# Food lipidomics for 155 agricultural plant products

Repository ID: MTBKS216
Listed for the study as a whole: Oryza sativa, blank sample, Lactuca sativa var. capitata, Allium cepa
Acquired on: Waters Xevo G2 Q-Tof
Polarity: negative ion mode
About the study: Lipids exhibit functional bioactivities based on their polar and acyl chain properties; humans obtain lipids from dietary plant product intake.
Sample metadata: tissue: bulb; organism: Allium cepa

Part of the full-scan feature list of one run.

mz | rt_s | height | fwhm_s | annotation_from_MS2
158.9764 | 368 | 1.2e3 | 8 |
109.0428 | 369 | 1.0e3 | 5 |
219.8448 | 369 | 7.9e2 | 2 |
670.4549 | 369 | 7.6e2 | 7 |
195.8104 | 369 | 7.1e2 | 8 |
671.4646 | 369 | 9.4e2 | 9 |
870.6137 | 369 | 9.9e2 | 4 |
851.6353 | 369 | 9.0e2 | 3 |
876.6515 | 370 | 9.1e2 | 3 |
859.6638 | 370 | 6.4e3 | 5 |
849.6352 | 370 | 1.8e3 | 4 |
845.6195 | 371 | 7.4e2 | 1 |
872.6342 | 372 | 9.6e2 | 4 |
158.9749 | 373 | 1.0e3 | 11 |
197.8077 | 373 | 8.9e2 | 6 |
100.9357 | 374 | 9.0e2 | 5 |
876.6402 | 374 | 7.6e2 | 5 |
1078.7472 | 375 | 9.6e2 | 4 |
980.7654 | 375 | 8.3e3 | 6 |
875.6509 | 375 | 9.6e2 | 4 |
885.6782 | 376 | 4.1e3 | 5 |
1078.7237 | 376 | 7.1e2 | 7 |
671.4624 | 378 | 1.0e3 | 11 |
1006.7822 | 379 | 7.5e3 | 6 |
573.4877 | 379 | 3.9e3 | 5 |
829.6455 | 380 | 1.1e3 | 4 |
1104.7560 | 382 | 6.8e2 | 6 |
828.6492 | 382 | 2.0e3 | 7 |
693.4430 | 382 | 1.0e3 | 2 |
158.9763 | 383 | 1.5e3 | 5 |
670.4555 | 384 | 6.9e2 | 1 |
180.8430 | 384 | 1.0e3 | 2 |
1033.8008 | 384 | 9.7e2 | 5 |
872.6300 | 385 | 8.1e2 | 1 |
693.4479 | 385 | 8.0e2 | 6 |
1032.7972 | 386 | 1.6e3 | 4 |
555.4785 | 386 | 7.4e2 | 5 |
631.5488 | 386 | 1.1e3 | 5 |
630.5438 | 388 | 2.1e3 | 5 |
629.5144 | 388 | 1.0e3 | 4 |
695.4653 | 390 | 8.8e2 | 2 |
691.4291 | 390 | 7.2e2 | 3 |
197.8081 | 391 | 9.0e2 | 3 |
176.8427 | 393 | 2.6e3 | 12 |
180.8401 | 393 | 1.5e3 | 16 |
623.4795 | 393 | 1.2e3 | 5 |
587.5039 | 394 | 4.3e4 | 6 | C38H67O4-
747.4879 | 394 | 6.1e3 | 5 |
671.5371 | 394 | 2.3e3 | 5 |
1177.0259 | 394 | 1.5e3 | 5 |
1176.0158 | 394 | 1.2e3 | 4 |
672.4695 | 394 | 6.8e2 | 4 |
1176.0025 | 394 | 1.7e3 | 4 |
657.5084 | 394 | 9.2e2 | 3 |
767.3419 | 394 | 8.2e2 | 4 |
685.4787 | 394 | 6.9e2 | 5 |
650.5019 | 395 | 3.3e3 | 6 |
156.9780 | 395 | 1.0e3 | 4 |
178.8424 | 395 | 2.8e3 | 18 |
322.7137 | 400 | 8.4e2 | 2 |
1035.8158 | 401 | 8.9e2 | 7 |
691.4297 | 401 | 8.4e2 | 8 |
1034.8092 | 401 | 1.4e3 | 5 |
693.4500 | 402 | 7.6e2 | 9 |
670.4543 | 403 | 1.1e3 | 2 |
109.0407 | 404 | 1.1e3 | 12 |
109.0380 | 404 | 8.8e2 | 4 |
1060.8257 | 407 | 1.0e3 | 5 |
602.5191 | 408 | 3.3e3 | 3 |
601.5177 | 408 | 6.0e3 | 5 |
761.5033 | 408 | 1.3e3 | 4 |
1062.8217 | 408 | 6.8e2 | 3 |
664.5100 | 409 | 9.0e2 | 3 |
762.4994 | 409 | 7.4e2 | 5 |
691.4293 | 410 | 7.6e2 | 2 |
479.4824 | 411 | 8.8e2 | 4 |
197.8085 | 412 | 7.6e2 | 19 |
693.4443 | 414 | 9.4e2 | 5 |
1060.8261 | 415 | 7.5e2 | 2 |
195.8091 | 416 | 6.8e2 | 2 |
670.4473 | 417 | 9.1e2 | 2 |
671.4633 | 417 | 9.8e2 | 8 |
678.5336 | 422 | 1.0e3 | 5 |
615.5357 | 423 | 1.1e4 | 4 |
775.5205 | 423 | 1.8e3 | 4 |
693.4396 | 423 | 1.5e3 | 4 |
1062.8334 | 424 | 8.6e2 | 4 |
176.8434 | 425 | 1.4e3 | 15 |
158.9752 | 427 | 1.0e3 | 18 |
197.8063 | 429 | 9.0e2 | 3 |
671.4626 | 430 | 1.0e3 | 6 |
1062.8477 | 430 | 1.8e3 | 6 |
176.8415 | 430 | 1.3e3 | 3 |
180.8400 | 430 | 1.2e3 | 15 |
669.4494 | 433 | 2.0e3 | 67 |
219.8440 | 433 | 6.8e2 | 4 |
197.8089 | 434 | 7.2e2 | 8 |
691.4361 | 434 | 9.1e2 | 11 |
629.5558 | 435 | 8.9e2 | 4 |
195.8135 | 435 | 6.9e2 | 3 |
670.4589 | 436 | 1.0e3 | 5 |
158.9744 | 437 | 1.2e3 | 13 |
1089.8656 | 438 | 9.4e2 | 6 |
693.4510 | 439 | 6.9e2 | 7 |
1088.8606 | 440 | 1.4e3 | 7 |
507.5133 | 441 | 6.9e2 | 2 |
109.0393 | 442 | 1.0e3 | 7 |
1077.8503 | 442 | 7.8e2 | 2 |
144.9265 | 442 | 7.2e2 | 2 |
197.8083 | 443 | 9.2e2 | 6 |
219.8458 | 444 | 7.4e2 | 2 |
671.4652 | 444 | 1.1e3 | 10 |
1064.8603 | 445 | 1.6e3 | 6 |
691.4402 | 445 | 1.1e3 | 3 |
1065.8646 | 446 | 1.0e3 | 6 |
1091.8909 | 447 | 7.0e2 | 3 |
144.8856 | 447 | 9.9e2 | 1 |
176.8430 | 449 | 1.7e3 | 15 |
670.4463 | 449 | 9.1e2 | 2 |
109.0412 | 450 | 1.1e3 | 2 |
691.4291 | 450 | 7.0e2 | 4 |
180.8400 | 450 | 1.1e3 | 15 |
1091.8787 | 452 | 4.9e3 | 5 |
1093.8943 | 452 | 9.0e2 | 2 |
1090.8784 | 453 | 5.6e3 | 6 |
671.4621 | 453 | 7.6e2 | 4 |
320.7150 | 453 | 7.8e2 | 1 |
670.4558 | 454 | 7.2e2 | 6 |
671.4589 | 454 | 9.3e2 | 1 |
1078.8803 | 455 | 7.8e2 | 2 |
109.0413 | 455 | 7.6e2 | 1 |
693.4521 | 457 | 7.3e2 | 14 |
671.4676 | 459 | 8.9e2 | 4 |
109.0400 | 460 | 1.1e3 | 3 |
1116.8848 | 460 | 1.0e3 | 3 |
197.8081 | 460 | 8.0e2 | 13 |
671.4612 | 461 | 7.1e2 | 3 |
176.8436 | 462 | 1.5e3 | 13 |
109.0424 | 462 | 1.2e3 | 3 |
195.8107 | 462 | 8.1e2 | 3 |
669.4513 | 466 | 1.7e3 | 21 |
561.5581 | 466 | 1.2e3 | 3 |
158.9764 | 466 | 1.2e3 | 5 |
1093.8960 | 466 | 3.3e3 | 6 |
561.5657 | 466 | 1.1e3 | 3 |
1190.8574 | 466 | 8.8e2 | 2 |
671.4622 | 467 | 9.9e2 | 5 |
1092.8939 | 467 | 4.5e3 | 5 |
195.8122 | 467 | 7.0e2 | 11 |
693.4482 | 468 | 6.8e2 | 2 |
109.0397 | 468 | 9.1e2 | 7 |
691.4321 | 468 | 7.8e2 | 4 |
748.6164 | 470 | 1.0e3 | 6 |
691.4335 | 472 | 7.1e2 | 6 |
1093.9133 | 473 | 7.0e2 | 3 |
1119.9116 | 474 | 2.2e3 | 5 |
671.4697 | 474 | 1.0e3 | 6 |
693.4485 | 474 | 7.5e2 | 6 |
109.0407 | 474 | 1.1e3 | 6 |
1120.9199 | 475 | 9.3e2 | 4 |
692.4477 | 475 | 8.7e2 | 1 |
1118.9090 | 475 | 2.8e3 | 6 |
180.8408 | 479 | 1.1e3 | 9 |
695.4695 | 481 | 7.8e2 | 4 |
180.8400 | 482 | 1.4e3 | 4 |
219.8465 | 483 | 7.5e2 | 2 |
176.8446 | 484 | 1.5e3 | 9 |
197.8094 | 484 | 9.8e2 | 2 |
693.4464 | 485 | 7.5e2 | 3 |
1120.9370 | 489 | 1.7e3 | 2 |
1120.9245 | 490 | 2.0e3 | 4 |
197.8061 | 490 | 7.7e2 | 2 |
691.4380 | 490 | 7.5e2 | 14 |
1121.9314 | 491 | 1.8e3 | 4 |
176.8434 | 492 | 1.4e3 | 11 |
670.4570 | 492 | 7.2e2 | 5 |
671.4614 | 493 | 1.1e3 | 2 |
589.5945 | 496 | 1.3e3 | 3 |
197.8074 | 496 | 8.3e2 | 6 |
195.8110 | 496 | 7.9e2 | 3 |
670.4555 | 498 | 7.6e2 | 4 |
109.0413 | 503 | 1.2e3 | 6 |
671.4660 | 505 | 9.1e2 | 21 |
669.4506 | 510 | 1.6e3 | 13 |
176.8441 | 511 | 1.5e3 | 15 |
691.4331 | 512 | 9.5e2 | 3 |
197.8088 | 513 | 7.9e2 | 5 |
693.4454 | 513 | 6.8e2 | 4 |
158.9759 | 514 | 1.2e3 | 24 |
671.4636 | 517 | 8.1e2 | 5 |
670.4504 | 521 | 7.1e2 | 1 |
671.4632 | 522 | 8.8e2 | 6 |
671.4747 | 525 | 8.3e2 | 4 |
180.8404 | 528 | 1.2e3 | 13 |
693.4515 | 528 | 6.9e2 | 1 |
670.4518 | 532 | 8.5e2 | 11 |
691.4350 | 532 | 7.5e2 | 12 |
669.4540 | 535 | 1.4e3 | 3 |
197.8119 | 535 | 7.1e2 | 1 |
180.8389 | 535 | 1.6e3 | 6 |
197.8033 | 537 | 8.1e2 | 2 |
671.4670 | 541 | 9.6e2 | 8 |
158.9732 | 541 | 9.2e2 | 3 |
158.9773 | 544 | 7.3e2 | 3 |
670.4542 | 546 | 9.7e2 | 6 |
671.4658 | 546 | 8.4e2 | 2 |
670.4520 | 553 | 8.3e2 | 5 |
180.8370 | 553 | 7.8e2 | 2 |
158.9749 | 556 | 1.0e3 | 6 |
691.4327 | 556 | 7.9e2 | 10 |
670.4510 | 557 | 7.7e2 | 7 |
695.4662 | 559 | 7.5e2 | 4 |
669.4500 | 561 | 1.9e3 | 39 |
671.4613 | 561 | 7.8e2 | 8 |
176.8433 | 561 | 1.8e3 | 60 |
109.0396 | 564 | 1.3e3 | 2 |
670.4454 | 564 | 8.1e2 | 2 |
109.0412 | 566 | 1.2e3 | 2 |
322.7150 | 567 | 7.0e2 | 5 |
197.8075 | 568 | 7.1e2 | 8 |
671.4624 | 569 | 7.1e2 | 1 |
732.4440 | 570 | 7.7e2 | 2 |
693.4585 | 570 | 7.3e2 | 1 |
671.4662 | 572 | 9.2e2 | 3 |
669.4586 | 575 | 1.9e3 | 2 |
109.0403 | 576 | 9.2e2 | 2 |
695.4629 | 576 | 6.8e2 | 5 |
693.4547 | 579 | 7.6e2 | 1 |
197.8120 | 580 | 7.4e2 | 3 |
180.8399 | 583 | 1.2e3 | 23 |
669.4526 | 583 | 1.5e3 | 13 |
691.4451 | 583 | 8.6e2 | 2 |
671.4585 | 585 | 7.8e2 | 3 |
691.4296 | 586 | 8.1e2 | 2 |
671.4640 | 589 | 1.1e3 | 4 |
670.4594 | 590 | 7.6e2 | 2 |
176.8452 | 592 | 1.4e3 | 8 |
671.4646 | 598 | 7.2e2 | 4 |
693.4485 | 599 | 1.0e3 | 2 |
109.0417 | 600 | 1.3e3 | 7 |
671.4598 | 600 | 8.2e2 | 3 |
219.8441 | 602 | 9.9e2 | 2 |
180.8416 | 603 | 1.1e3 | 15 |
691.4379 | 603 | 7.9e2 | 2 |
158.9757 | 603 | 8.4e2 | 2 |
320.7154 | 604 | 8.3e2 | 1 |
670.4500 | 605 | 8.1e2 | 2 |
134.0331 | 606 | 7.6e2 | 1 |
158.9774 | 608 | 1.1e3 | 2 |
693.4522 | 612 | 8.8e2 | 2 |
698.4805 | 614 | 6.8e2 | 2 |
670.4514 | 615 | 7.0e2 | 3 |
671.4646 | 617 | 8.5e2 | 11 |
176.8445 | 621 | 1.8e3 | 34 |
100.9338 | 622 | 1.3e3 | 6 |
195.8090 | 624 | 7.4e2 | 1 |
695.4688 | 626 | 7.4e2 | 5 |
180.8408 | 628 | 1.2e3 | 16 |
176.8430 | 631 | 1.7e3 | 12 |
670.4557 | 633 | 9.0e2 | 7 |
691.4379 | 636 | 7.1e2 | 4 |
669.4529 | 637 | 1.2e3 | 8 |
671.4646 | 638 | 1.0e3 | 8 |
670.4560 | 641 | 7.2e2 | 2 |
669.4448 | 642 | 1.1e3 | 1 |
669.4491 | 643 | 1.5e3 | 20 |
671.4642 | 655 | 1.0e3 | 8 |
158.9750 | 655 | 1.0e3 | 5 |
109.0409 | 657 | 1.3e3 | 3 |
671.4643 | 660 | 9.3e2 | 3 |
691.4379 | 660 | 7.3e2 | 4 |
669.4481 | 664 | 1.4e3 | 3 |
320.7111 | 665 | 7.0e2 | 2 |
180.8390 | 667 | 1.3e3 | 11 |
158.9737 | 669 | 7.8e2 | 3 |
669.4518 | 671 | 1.3e3 | 8 |
671.4656 | 673 | 7.8e2 | 5 |
123.0553 | 674 | 7.3e2 | 2 |
158.9742 | 674 | 9.4e2 | 2 |
693.4474 | 676 | 7.0e2 | 3 |
669.4535 | 677 | 1.3e3 | 3 |
670.4498 | 680 | 7.6e2 | 5 |
144.8812 | 681 | 8.1e2 | 2 |
671.4624 | 683 | 9.6e2 | 4 |
158.9751 | 689 | 8.7e2 | 12 |
670.4508 | 689 | 7.1e2 | 4 |
176.8428 | 691 | 1.8e3 | 48 |
669.4497 | 695 | 1.6e3 | 16 |
672.4645 | 696 | 8.9e2 | 2 |
671.4627 | 698 | 8.1e2 | 2 |
109.0396 | 700 | 8.5e2 | 6 |
671.4619 | 700 | 9.4e2 | 5 |
180.8393 | 701 | 1.2e3 | 47 |
671.4698 | 703 | 7.0e2 | 5 |
669.4489 | 705 | 1.1e3 | 5 |
158.9747 | 705 | 9.6e2 | 3 |
109.0410 | 706 | 8.6e2 | 7 |
257.8190 | 708 | 8.8e2 | 1 |
109.0375 | 708 | 8.1e2 | 3 |
691.4335 | 710 | 6.9e2 | 2 |
670.4527 | 712 | 1.0e3 | 2 |
671.4624 | 712 | 7.1e2 | 3 |
100.9324 | 713 | 1.2e3 | 2 |
109.0399 | 714 | 1.2e3 | 4 |
178.8390 | 715 | 2.1e3 | 2 |
671.4511 | 715 | 9.5e2 | 2 |
671.4555 | 717 | 7.7e2 | 3 |
158.9727 | 721 | 7.8e2 | 1 |
109.0356 | 725 | 9.3e2 | 2 |
693.4443 | 726 | 7.5e2 | 3 |
158.9727 | 728 | 7.6e2 | 2 |
670.4538 | 729 | 8.3e2 | 3 |
158.9722 | 732 | 8.3e2 | 3 |
176.8435 | 734 | 1.5e3 | 2 |
671.4636 | 734 | 7.6e2 | 5 |
180.8387 | 735 | 1.3e3 | 6 |
109.0403 | 735 | 1.0e3 | 4 |
109.0395 | 743 | 1.0e3 | 5 |
693.4417 | 744 | 7.7e2 | 2 |
671.4630 | 745 | 8.0e2 | 16 |
669.4497 | 745 | 1.6e3 | 37 |
180.8389 | 746 | 1.2e3 | 4 |
322.7141 | 748 | 7.2e2 | 5 |
669.4465 | 749 | 1.0e3 | 2 |
109.0413 | 750 | 9.6e2 | 5 |
670.4557 | 759 | 7.5e2 | 5 |
158.9732 | 759 | 8.0e2 | 2 |
100.9303 | 760 | 1.1e3 | 6 |
669.4499 | 761 | 2.0e3 | 28 |
158.9759 | 762 | 7.7e2 | 7 |
691.4315 | 763 | 7.5e2 | 4 |
693.4455 | 765 | 9.0e2 | 4 |
670.4601 | 765 | 7.3e2 | 6 |
691.4332 | 766 | 7.8e2 | 3 |
671.4579 | 768 | 1.2e3 | 4 |
671.4679 | 770 | 1.1e3 | 5 |
697.4995 | 770 | 6.9e2 | 2 |
691.4398 | 772 | 7.9e2 | 4 |
670.4502 | 772 | 7.5e2 | 2 |
693.4464 | 772 | 7.2e2 | 7 |
178.8415 | 773 | 3.1e3 | 34 |
109.0395 | 773 | 1.2e3 | 1 |
174.9568 | 775 | 1.2e3 | 3 |
176.8428 | 778 | 2.1e3 | 38 |
180.8397 | 779 | 1.5e3 | 35 |
695.4436 | 779 | 6.9e2 | 2 |
671.4651 | 780 | 8.6e2 | 3 |
109.0410 | 787 | 9.0e2 | 6 |
109.0357 | 789 | 7.9e2 | 1 |
109.0440 | 790 | 6.9e2 | 2 |
180.8414 | 790 | 1.0e3 | 3 |
176.8406 | 792 | 1.2e3 | 2 |
176.8433 | 793 | 1.3e3 | 11 |
180.8414 | 796 | 8.5e2 | 1 |
669.4514 | 796 | 7.0e2 | 2 |
180.9251 | 797 | 9.3e2 | 1 |
182.9208 | 798 | 8.0e2 | 6 |
182.9192 | 800 | 9.9e2 | 1 |
180.9228 | 800 | 1.3e3 | 5 |
178.8387 | 800 | 1.4e3 | 2 |
278.7395 | 803 | 6.8e2 | 3 |
182.9207 | 805 | 1.4e3 | 8 |
134.8654 | 806 | 1.1e3 | 11 |
132.8678 | 810 | 1.1e3 | 10 |
232.7653 | 811 | 9.5e2 | 6 |
276.7423 | 811 | 6.9e2 | 1 |
182.9231 | 814 | 8.3e2 | 6 |
180.9237 | 814 | 1.4e3 | 4 |
182.9211 | 815 | 1.0e3 | 10 |
180.8413 | 816 | 8.2e2 | 2 |
210.9497 | 818 | 7.7e2 | 2 |
134.8648 | 820 | 1.5e3 | 6 |
176.8431 | 823 | 1.0e3 | 7 |
205.9354 | 824 | 7.5e2 | 2 |
134.8668 | 827 | 9.2e2 | 8 |
210.9541 | 828 | 7.5e2 | 2 |
182.9207 | 831 | 8.0e2 | 3 |
180.8405 | 832 | 7.4e2 | 7 |
178.8426 | 836 | 1.6e3 | 3 |
180.9241 | 836 | 9.5e2 | 5 |
180.9235 | 839 | 1.2e3 | 5 |
109.0407 | 841 | 9.3e2 | 3 |
182.9211 | 841 | 6.8e2 | 11 |
109.0357 | 842 | 8.9e2 | 1 |
180.8395 | 845 | 8.8e2 | 8 |
210.9494 | 848 | 9.8e2 | 2 |
176.8435 | 851 | 1.0e3 | 18 |
132.8675 | 852 | 8.3e2 | 3 |
210.9499 | 852 | 7.3e2 | 1 |
176.8440 | 854 | 1.2e3 | 3 |
176.8460 | 856 | 9.2e2 | 1 |
180.8383 | 856 | 7.6e2 | 2 |
176.8425 | 857 | 9.4e2 | 4 |
134.8627 | 857 | 7.5e2 | 1 |
210.9519 | 859 | 1.3e3 | 2 |
178.8421 | 860 | 1.7e3 | 26 |
109.0413 | 860 | 8.2e2 | 4 |
180.9250 | 861 | 8.5e2 | 3 |
197.8053 | 864 | 8.1e2 | 1 |
176.8436 | 865 | 1.1e3 | 8 |
